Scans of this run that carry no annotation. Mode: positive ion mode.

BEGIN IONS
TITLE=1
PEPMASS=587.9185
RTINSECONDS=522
115.110 15
117.089 7
173.153 25
175.134 4
185.132 5
214.157 5
231.198 5
330.241 5
579.397 16
579.900 13
580.405 11
580.760 6
582.418 5
582.948 16
583.447 9
584.410 7
586.101 13
587.911 100
END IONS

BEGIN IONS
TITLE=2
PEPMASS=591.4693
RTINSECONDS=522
115.112 30
117.090 37
173.153 66
231.193 25
233.174 20
289.239 30
543.387 20
568.933 33
569.433 33
579.900 22
582.950 68
583.452 80
583.953 39
587.748 31
587.917 42
588.415 100
588.912 74
589.413 50
END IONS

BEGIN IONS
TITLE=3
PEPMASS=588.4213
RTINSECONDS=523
115.111 12
117.089 27
173.151 24
231.193 23
579.396 47
579.895 24
580.423 24
580.765 14
581.097 14
581.422 12
582.738 12
582.946 49
583.449 17
585.467 12
586.099 24
586.434 48
586.771 13
588.414 100
END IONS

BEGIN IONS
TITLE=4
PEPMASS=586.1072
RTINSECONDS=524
231.192 4
578.777 3
579.104 3
579.435 4
580.421 5
580.757 4
581.091 3
582.402 40
582.904 100
583.406 49
583.905 13
584.409 4
584.451 3
586.101 9
END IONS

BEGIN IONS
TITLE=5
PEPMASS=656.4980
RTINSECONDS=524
157.120 28
173.153 13
215.146 10
233.173 17
270.713 10
376.790 10
380.939 11
582.401 13
606.384 11
647.987 18
648.478 19
648.982 14
650.460 16
650.964 14
652.309 12
653.954 24
654.471 17
656.497 100
END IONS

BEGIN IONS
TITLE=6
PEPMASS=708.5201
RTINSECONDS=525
147.121 10
251.044 20
327.076 41
328.077 15
329.297 11
365.137 33
366.140 23
383.137 56
384.143 39
439.206 66
440.207 30
495.266 30
607.392 16
663.452 100
664.457 62
665.453 17
695.596 11
708.513 88
END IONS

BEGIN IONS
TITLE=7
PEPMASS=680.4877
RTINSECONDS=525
199.164 12
227.206 12
241.201 11
243.175 11
321.252 10
327.077 41
363.172 13
365.134 31
366.132 11
383.137 61
384.144 25
439.202 22
440.206 18
495.266 11
608.389 13
663.449 100
664.457 22
677.462 12
END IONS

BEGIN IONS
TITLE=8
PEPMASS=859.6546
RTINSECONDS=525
115.112 17
117.091 38
159.134 9
171.137 8
173.152 52
175.129 16
231.196 19
233.172 20
269.717 8
289.234 10
290.240 12
347.282 9
349.256 10
371.237 9
407.312 8
598.446 13
601.424 8
859.647 100
END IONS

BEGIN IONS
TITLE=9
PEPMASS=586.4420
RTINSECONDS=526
173.154 18
214.152 12
231.191 13
233.173 15
243.175 32
578.772 29
579.108 16
580.421 28
580.757 20
581.097 21
581.425 14
582.405 20
582.905 100
583.405 97
583.908 44
584.446 21
584.783 32
586.435 62
END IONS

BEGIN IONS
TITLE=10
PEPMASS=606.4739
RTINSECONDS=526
115.111 5
117.091 5
131.114 2
173.152 4
175.131 3
231.193 9
233.173 4
289.243 3
331.237 2
385.795 2
485.384 3
597.953 40
598.454 16
598.954 3
600.437 5
600.939 4
604.418 3
606.466 100
END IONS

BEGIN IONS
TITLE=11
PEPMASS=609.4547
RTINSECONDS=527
117.091 17
173.153 20
175.133 9
231.194 11
233.171 7
269.715 7
272.193 11
597.955 36
598.453 38
598.958 12
599.468 7
600.432 20
600.929 10
601.426 8
606.468 83
606.969 83
607.470 57
609.447 100
END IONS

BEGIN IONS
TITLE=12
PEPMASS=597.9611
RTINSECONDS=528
115.110 16
117.091 13
133.085 8
141.113 14
173.152 51
214.153 13
231.194 21
233.172 15
241.203 9
269.719 23
270.227 16
298.736 13
356.781 16
385.793 13
405.320 10
568.951 8
595.501 9
597.955 100
END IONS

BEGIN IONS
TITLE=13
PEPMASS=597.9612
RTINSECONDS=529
115.111 18
117.090 14
173.153 61
175.133 14
231.194 29
233.175 13
241.199 8
269.718 22
270.220 8
289.236 13
298.740 29
299.240 10
301.217 9
327.759 14
328.260 8
347.281 10
356.780 8
597.955 100
END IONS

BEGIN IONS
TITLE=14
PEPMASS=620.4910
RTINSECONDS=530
115.111 8
117.089 4
173.151 6
174.154 4
233.176 7
243.177 4
269.718 4
298.738 4
365.136 4
415.324 4
611.967 7
612.468 8
616.931 16
617.431 16
617.798 6
617.934 5
618.142 5
620.482 100
END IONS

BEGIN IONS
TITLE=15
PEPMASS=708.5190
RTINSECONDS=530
251.046 12
327.080 40
328.081 14
365.137 18
367.139 8
383.137 46
384.141 14
439.202 60
440.201 20
441.207 11
495.263 48
496.266 16
607.386 14
663.454 100
664.458 33
665.454 9
706.972 9
708.510 57
END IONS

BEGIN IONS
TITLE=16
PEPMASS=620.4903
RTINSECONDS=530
115.111 2
173.153 3
231.193 6
233.175 3
347.277 3
597.953 3
598.456 2
611.967 6
612.472 6
612.977 3
616.931 6
617.439 13
617.802 3
617.939 10
618.131 3
618.436 3
618.932 3
620.483 100
END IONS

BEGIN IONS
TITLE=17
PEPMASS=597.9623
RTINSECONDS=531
115.111 17
117.091 13
173.153 58
175.131 11
214.155 6
231.195 26
233.174 18
241.197 7
243.176 8
269.718 34
270.220 7
272.195 7
289.237 7
298.740 20
299.240 8
327.760 12
356.781 6
597.954 100
END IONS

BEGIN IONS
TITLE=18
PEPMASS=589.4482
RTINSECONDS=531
115.111 27
117.089 24
173.153 100
174.154 10
175.132 31
231.195 23
233.174 40
289.237 10
291.216 29
349.257 15
407.299 9
465.338 12
580.421 10
586.098 12
586.436 16
587.103 11
587.437 13
587.750 21
END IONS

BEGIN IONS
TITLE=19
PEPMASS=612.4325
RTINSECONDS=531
115.110 5
173.152 11
214.153 5
231.194 4
243.176 5
272.197 4
301.217 5
330.239 4
600.433 9
600.933 10
601.433 6
608.946 76
609.447 100
609.949 51
610.451 18
612.426 32
END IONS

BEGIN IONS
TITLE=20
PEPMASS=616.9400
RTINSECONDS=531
115.111 18
117.092 11
173.153 9
191.021 6
271.128 7
289.237 7
367.242 6
608.418 29
608.920 8
609.423 7
609.927 8
611.965 16
612.477 14
613.426 14
613.932 7
613.979 7
614.453 7
616.931 100
END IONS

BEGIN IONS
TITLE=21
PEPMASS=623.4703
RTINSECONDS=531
115.110 6
117.090 10
173.154 9
231.197 8
233.172 7
269.716 6
611.971 13
612.474 9
617.470 6
617.799 8
619.456 5
620.409 6
620.482 100
620.914 5
620.986 83
621.423 5
621.484 42
623.462 77
END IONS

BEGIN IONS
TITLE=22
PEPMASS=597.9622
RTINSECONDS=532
115.111 42
117.090 20
173.153 85
175.132 10
214.155 11
231.195 31
233.174 22
243.175 16
269.719 38
270.221 15
272.197 16
289.237 11
298.740 32
301.217 12
327.761 25
356.780 12
405.320 10
597.955 100
END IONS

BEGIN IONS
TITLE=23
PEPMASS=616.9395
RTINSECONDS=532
115.110 10
117.091 5
173.153 20
233.172 5
298.736 6
309.700 4
327.763 4
561.344 4
608.418 24
608.921 10
611.973 18
612.472 7
612.933 4
612.971 5
613.429 8
613.935 9
615.436 5
616.933 100
END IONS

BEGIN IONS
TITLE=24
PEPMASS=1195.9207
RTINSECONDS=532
117.091 10
123.937 6
159.134 6
173.149 11
174.160 8
231.195 6
237.087 6
406.323 6
1177.892 6
1195.904 100
END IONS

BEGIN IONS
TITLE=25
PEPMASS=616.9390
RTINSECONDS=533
115.111 7
173.152 14
175.133 3
231.194 4
347.275 3
348.285 3
408.301 3
597.955 4
608.418 6
608.926 7
609.418 4
610.420 3
611.971 21
612.471 6
612.935 5
613.425 7
613.929 4
616.933 100
END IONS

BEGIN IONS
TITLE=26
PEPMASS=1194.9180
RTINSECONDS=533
115.110 72
173.152 86
231.196 69
269.866 97
289.246 79
347.281 65
611.430 100
778.503 65
785.575 69
915.313 86
1180.905 48
END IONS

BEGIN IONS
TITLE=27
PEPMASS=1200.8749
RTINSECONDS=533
213.102 4
249.205 4
290.255 7
597.416 4
603.471 4
810.353 5
872.652 4
912.927 5
949.585 4
1119.294 4
1171.634 4
1181.902 4
1195.918 10
1196.912 19
1197.699 6
1197.917 16
1198.696 4
1200.860 100
END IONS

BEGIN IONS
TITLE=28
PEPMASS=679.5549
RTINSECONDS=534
175.131 20
199.140 12
215.163 13
231.195 13
298.736 15
327.079 13
337.102 26
337.876 14
365.137 12
383.147 21
384.139 17
495.262 18
611.427 23
611.921 20
663.452 24
664.458 11
676.439 13
679.547 100
END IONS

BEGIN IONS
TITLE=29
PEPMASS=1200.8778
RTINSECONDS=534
173.149 4
212.099 5
289.229 5
290.248 4
301.785 5
327.182 5
453.166 4
873.058 4
1195.820 3
1195.920 13
1196.913 16
1197.472 4
1197.699 6
1197.906 6
1197.960 3
1198.903 7
1199.319 4
1200.865 100
END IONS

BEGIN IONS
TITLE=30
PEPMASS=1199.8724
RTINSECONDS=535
117.088 5
231.198 4
602.724 5
611.425 5
881.336 5
1143.515 5
1194.881 17
1194.930 11
1195.901 23
1196.898 26
1197.910 9
1199.856 100
END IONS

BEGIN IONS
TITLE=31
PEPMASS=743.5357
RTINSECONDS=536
199.160 9
271.170 10
272.206 11
289.238 13
299.035 9
347.279 9
356.806 9
360.246 9
410.255 9
426.320 10
611.419 9
617.455 15
619.460 9
694.234 9
738.804 9
740.448 9
740.586 9
743.530 100
END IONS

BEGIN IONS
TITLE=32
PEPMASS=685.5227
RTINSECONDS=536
157.121 18
233.174 12
371.228 17
501.340 17
611.426 41
611.922 30
612.430 18
677.000 38
678.017 12
681.730 15
682.835 12
682.885 16
682.986 30
683.172 48
683.385 12
683.487 42
683.987 23
685.517 100
END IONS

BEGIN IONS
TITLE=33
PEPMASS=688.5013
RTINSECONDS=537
117.093 10
127.151 11
157.121 10
349.258 15
436.295 11
605.374 11
611.917 12
664.434 11
676.999 13
677.506 19
678.000 10
679.476 14
685.431 10
685.515 100
686.018 48
686.428 10
686.512 62
686.947 18
END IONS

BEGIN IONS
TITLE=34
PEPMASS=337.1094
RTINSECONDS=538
108.965 69
151.090 76
263.234 69
319.276 52
335.184 100
END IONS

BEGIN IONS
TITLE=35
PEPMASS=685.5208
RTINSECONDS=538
158.132 12
197.111 14
233.173 21
298.753 11
322.235 11
357.279 11
611.431 13
611.923 14
665.449 13
677.832 11
681.498 16
682.892 19
682.990 31
683.162 17
683.489 30
683.846 19
683.986 17
685.514 100
END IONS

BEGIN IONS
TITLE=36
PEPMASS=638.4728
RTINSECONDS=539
115.110 13
117.090 12
173.151 21
175.133 6
231.195 13
269.721 6
298.739 7
328.264 6
369.262 6
626.977 20
627.475 24
627.976 7
628.477 7
629.453 7
635.488 100
635.990 95
636.490 72
638.467 65
END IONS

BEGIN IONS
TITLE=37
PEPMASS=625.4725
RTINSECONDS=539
115.109 50
173.150 61
233.176 29
269.721 27
369.261 24
617.461 29
617.801 52
618.130 26
618.472 40
619.117 32
619.457 28
619.787 29
622.443 22
622.963 38
623.143 79
623.471 91
623.812 38
625.465 100
END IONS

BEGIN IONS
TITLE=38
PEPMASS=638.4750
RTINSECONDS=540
115.109 7
117.092 5
173.153 15
175.132 3
231.195 6
269.718 5
289.234 3
327.761 4
347.278 3
626.973 16
627.477 14
627.980 7
629.453 10
635.488 100
635.990 84
636.492 55
638.468 67
END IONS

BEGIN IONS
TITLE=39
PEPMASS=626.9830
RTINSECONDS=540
115.110 33
117.090 35
173.154 48
175.131 24
214.152 20
231.196 36
233.171 32
269.718 21
298.737 49
617.797 45
619.119 29
619.449 26
620.122 25
623.470 33
624.795 100
625.133 89
625.465 50
626.976 86
END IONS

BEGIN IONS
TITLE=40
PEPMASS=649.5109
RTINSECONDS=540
115.070 8
141.111 12
173.156 10
231.194 10
266.843 8
337.102 37
341.773 13
437.280 9
611.930 9
622.699 10
645.795 8
645.951 14
646.458 20
646.806 9
647.134 9
647.444 22
647.918 12
649.507 100
END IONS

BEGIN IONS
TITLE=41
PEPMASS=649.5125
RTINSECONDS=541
115.110 6
117.090 9
173.151 7
227.200 7
289.231 5
291.227 4
337.104 13
338.104 5
341.777 4
641.001 5
645.950 14
646.456 12
646.543 5
646.950 5
647.443 8
647.544 4
647.956 5
649.504 100
END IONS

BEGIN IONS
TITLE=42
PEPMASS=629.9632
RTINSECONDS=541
115.111 21
117.089 43
173.153 74
212.177 14
231.194 38
233.173 30
243.174 17
269.718 28
298.739 21
301.215 14
328.260 20
347.278 22
356.779 17
626.445 15
626.973 100
627.121 15
627.476 72
627.980 41
END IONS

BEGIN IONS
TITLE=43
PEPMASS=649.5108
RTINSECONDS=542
115.110 5
117.091 4
173.152 3
231.197 3
337.102 7
339.099 3
347.272 2
503.311 2
626.977 3
638.429 3
640.991 6
641.489 3
641.983 3
645.950 11
646.457 17
646.956 10
647.453 6
649.506 100
END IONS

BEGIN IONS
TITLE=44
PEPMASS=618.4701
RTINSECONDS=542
115.111 66
117.090 37
173.153 100
174.154 23
175.134 23
176.130 15
217.172 14
231.193 74
233.175 66
234.176 17
291.215 35
347.244 16
349.253 21
407.296 13
474.347 16
581.425 31
611.965 14
616.930 14
END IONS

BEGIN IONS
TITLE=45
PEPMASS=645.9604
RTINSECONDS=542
115.111 17
117.089 15
173.151 23
251.171 7
290.237 8
626.994 7
637.438 8
637.932 11
640.998 24
641.498 12
641.954 12
642.451 20
642.825 10
642.956 7
643.164 9
643.479 8
644.143 13
645.954 100
END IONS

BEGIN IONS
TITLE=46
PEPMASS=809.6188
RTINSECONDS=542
108.085 6
109.102 6
115.112 8
173.154 17
175.130 8
186.121 5
231.191 7
233.172 12
234.174 5
289.233 6
640.444 8
663.348 6
702.404 6
806.187 6
807.103 7
807.508 9
807.594 13
809.609 100
END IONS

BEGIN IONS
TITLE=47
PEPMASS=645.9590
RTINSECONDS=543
115.111 8
117.090 14
173.151 17
175.135 7
231.194 8
309.706 7
626.973 8
627.477 8
637.441 12
638.452 7
640.984 6
641.490 7
641.955 10
642.455 19
642.832 6
642.960 8
644.139 10
645.953 100
END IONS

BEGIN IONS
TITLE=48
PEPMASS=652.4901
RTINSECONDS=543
173.153 5
231.192 3
337.103 4
338.112 3
627.474 4
640.993 9
641.997 3
648.933 6
649.421 3
649.505 96
650.006 100
650.509 60
652.485 40
END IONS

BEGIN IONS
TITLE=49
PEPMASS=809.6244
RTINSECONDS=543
115.111 20
117.093 16
173.151 18
174.153 15
175.139 10
231.197 9
233.174 6
265.193 6
291.214 7
298.743 7
331.240 6
429.290 13
557.359 7
640.442 8
641.444 9
726.926 6
808.073 8
809.613 100
END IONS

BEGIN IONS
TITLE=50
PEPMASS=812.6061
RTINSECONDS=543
99.043 6
115.111 12
117.089 8
157.118 12
173.152 14
175.135 9
212.183 7
231.193 7
234.173 8
385.801 5
483.379 6
640.947 13
659.447 7
807.050 6
809.616 53
810.114 100
810.616 72
812.596 68
END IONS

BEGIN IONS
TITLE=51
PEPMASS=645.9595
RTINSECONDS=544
115.112 10
117.090 9
159.139 3
173.152 7
231.191 4
289.233 3
626.970 5
637.441 11
638.443 7
638.939 4
640.990 8
641.498 8
641.950 7
642.448 19
642.949 8
643.153 3
644.145 5
645.954 100
END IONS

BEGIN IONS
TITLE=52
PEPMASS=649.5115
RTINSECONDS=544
115.110 4
117.090 2
173.153 5
231.193 2
233.170 1
337.104 1
626.978 2
637.441 1
637.946 1
640.993 3
641.496 2
641.999 2
645.953 14
646.454 12
646.955 8
647.456 3
647.950 2
649.505 100
END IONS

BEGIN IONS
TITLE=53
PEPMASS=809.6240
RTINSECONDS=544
89.964 4
115.110 7
117.090 7
173.151 21
175.131 10
203.158 4
231.191 6
232.194 4
233.175 13
234.182 4
242.190 4
269.717 5
289.232 5
371.250 6
481.359 5
640.441 12
641.441 5
809.614 100
END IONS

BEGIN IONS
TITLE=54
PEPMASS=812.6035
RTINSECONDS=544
115.109 7
117.088 6
173.153 25
174.154 9
175.128 11
231.199 8
233.174 6
289.235 6
309.253 7
427.310 6
640.443 21
640.948 13
641.444 11
795.550 6
809.615 62
810.116 100
810.616 70
812.594 48
END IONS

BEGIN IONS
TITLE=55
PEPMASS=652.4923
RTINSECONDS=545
115.109 7
173.152 9
231.196 4
627.477 3
640.995 7
641.492 5
641.994 3
648.931 7
649.435 8
649.504 100
650.006 92
650.508 41
652.484 43
END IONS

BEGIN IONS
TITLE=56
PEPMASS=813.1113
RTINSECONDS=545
115.112 14
116.112 8
117.091 27
159.135 7
173.151 26
175.132 8
231.193 8
233.172 7
291.214 7
640.445 15
648.435 7
801.110 11
801.594 9
809.611 77
810.117 100
810.615 67
810.788 9
811.114 40
END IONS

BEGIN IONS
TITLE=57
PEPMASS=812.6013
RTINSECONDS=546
101.094 3
115.111 12
117.089 5
173.153 18
175.132 4
231.192 6
233.172 6
234.176 3
243.174 4
311.223 4
405.313 4
640.441 8
640.946 5
804.102 4
809.614 100
810.118 93
810.617 64
812.592 56
END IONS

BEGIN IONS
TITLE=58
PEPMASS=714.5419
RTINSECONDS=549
157.122 14
173.156 13
175.133 13
233.175 25
309.291 9
337.278 7
359.895 8
374.221 9
543.256 9
559.384 8
640.447 30
640.930 11
641.450 28
692.480 9
711.997 14
712.499 26
712.996 13
714.537 100
END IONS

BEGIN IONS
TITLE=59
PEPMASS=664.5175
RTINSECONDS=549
115.111 8
117.090 6
137.109 4
173.153 11
175.129 4
231.193 4
234.181 5
298.735 4
330.242 4
459.707 4
563.373 4
655.999 15
656.497 10
657.008 4
661.841 6
662.507 12
663.002 5
664.508 100
END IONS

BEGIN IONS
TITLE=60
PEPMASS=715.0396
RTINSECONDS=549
105.031 36
115.108 26
123.090 28
157.123 44
231.195 40
244.165 25
365.133 30
420.311 25
429.804 25
608.090 25
640.447 46
640.944 49
641.447 35
712.003 66
712.498 95
713.004 26
713.520 68
715.038 100
END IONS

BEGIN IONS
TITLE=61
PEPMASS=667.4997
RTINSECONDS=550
115.111 13
173.153 19
199.168 18
269.716 12
270.222 26
289.242 15
328.258 11
371.240 10
655.999 20
656.500 15
658.491 11
658.970 10
664.149 16
664.510 100
665.010 99
665.138 14
665.517 47
665.790 11
END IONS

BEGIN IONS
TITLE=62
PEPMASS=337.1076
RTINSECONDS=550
184.895 100
267.100 91
297.291 95
END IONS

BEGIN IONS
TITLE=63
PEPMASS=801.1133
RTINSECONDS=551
115.114 45
117.090 66
157.123 24
173.153 100
175.130 33
231.195 36
233.170 33
269.723 30
289.235 36
291.222 35
298.739 24
328.765 24
349.261 32
359.262 27
385.800 27
797.943 34
798.589 47
799.497 23
END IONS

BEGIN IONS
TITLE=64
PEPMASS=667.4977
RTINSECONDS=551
115.111 13
117.089 15
173.154 15
175.132 4
231.194 5
233.173 4
269.718 4
298.742 3
655.997 9
656.497 9
656.991 3
658.475 5
664.509 100
665.013 70
665.512 32
667.489 58
END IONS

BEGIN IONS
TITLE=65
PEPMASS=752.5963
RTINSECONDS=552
117.086 6
131.086 7
173.151 9
185.129 7
199.167 6
227.199 100
228.202 15
229.206 7
255.237 7
273.197 7
274.187 6
290.722 7
385.793 7
669.967 8
682.450 7
745.509 7
749.568 7
750.568 8
END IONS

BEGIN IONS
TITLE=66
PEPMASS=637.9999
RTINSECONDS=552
115.111 8
117.090 8
173.153 15
231.196 8
233.175 6
243.177 5
269.719 6
289.236 5
626.977 30
627.481 29
627.979 10
628.478 6
629.452 10
629.957 5
630.460 5
635.488 89
635.992 100
636.490 39
END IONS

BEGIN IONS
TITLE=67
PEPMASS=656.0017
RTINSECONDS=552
117.092 13
118.093 8
173.154 41
174.153 9
231.194 30
233.177 39
269.716 28
289.236 18
298.738 22
301.705 8
327.757 20
351.258 10
359.257 9
423.827 11
474.353 8
652.494 8
653.479 10
655.996 100
END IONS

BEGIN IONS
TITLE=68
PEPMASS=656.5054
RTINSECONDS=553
115.111 45
117.089 28
173.153 71
174.157 28
175.130 25
231.197 100
232.199 21
233.174 42
243.175 35
269.715 33
270.217 28
289.239 20
298.738 77
299.247 33
327.763 43
328.262 27
330.238 20
356.786 20
END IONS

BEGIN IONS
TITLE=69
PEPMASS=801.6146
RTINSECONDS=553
101.059 22
115.109 79
117.090 68
159.135 22
173.153 99
174.155 24
175.133 26
191.161 21
231.194 100
233.172 61
269.717 57
289.235 22
291.215 44
298.742 24
327.761 66
386.307 24
798.548 21
799.906 34
END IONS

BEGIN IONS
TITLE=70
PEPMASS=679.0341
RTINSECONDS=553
115.110 7
173.153 12
249.204 7
337.103 11
338.109 9
365.135 23
366.138 13
367.142 7
603.428 7
663.449 10
671.027 12
674.983 10
675.474 14
675.565 7
675.980 12
676.464 11
677.454 15
679.027 100
END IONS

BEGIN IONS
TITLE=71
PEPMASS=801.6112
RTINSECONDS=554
115.111 23
153.090 13
173.153 65
175.130 13
231.195 45
233.173 20
241.194 11
243.176 20
269.718 22
289.235 17
298.737 12
299.238 21
327.759 22
328.265 12
356.778 15
385.800 20
669.475 17
801.603 100
END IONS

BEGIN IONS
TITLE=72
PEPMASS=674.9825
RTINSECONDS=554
107.971 6
115.112 14
173.154 15
174.156 8
233.179 6
255.232 7
298.744 7
337.103 10
365.136 16
666.460 8
666.954 12
670.008 9
670.969 27
671.462 17
671.966 8
672.003 9
673.082 6
674.974 100
END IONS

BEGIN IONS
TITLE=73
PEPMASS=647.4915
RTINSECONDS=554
115.112 41
117.090 34
173.153 100
175.130 17
231.196 48
233.174 26
289.235 23
291.216 23
337.110 18
349.263 29
350.271 18
465.341 20
640.994 14
644.476 17
644.956 23
645.466 31
645.783 20
647.488 28
END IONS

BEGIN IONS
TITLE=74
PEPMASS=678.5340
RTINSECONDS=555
115.110 2
117.091 2
173.153 5
233.172 2
289.235 2
365.134 6
366.137 2
663.461 1
670.010 3
670.517 2
671.008 2
674.970 9
675.475 13
675.869 2
675.978 8
676.482 4
676.971 3
678.527 100
END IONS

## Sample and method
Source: Homo sapiens
Mass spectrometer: maXis
Study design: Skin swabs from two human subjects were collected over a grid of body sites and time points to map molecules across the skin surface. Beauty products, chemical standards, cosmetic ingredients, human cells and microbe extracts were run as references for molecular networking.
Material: skin swab
Project: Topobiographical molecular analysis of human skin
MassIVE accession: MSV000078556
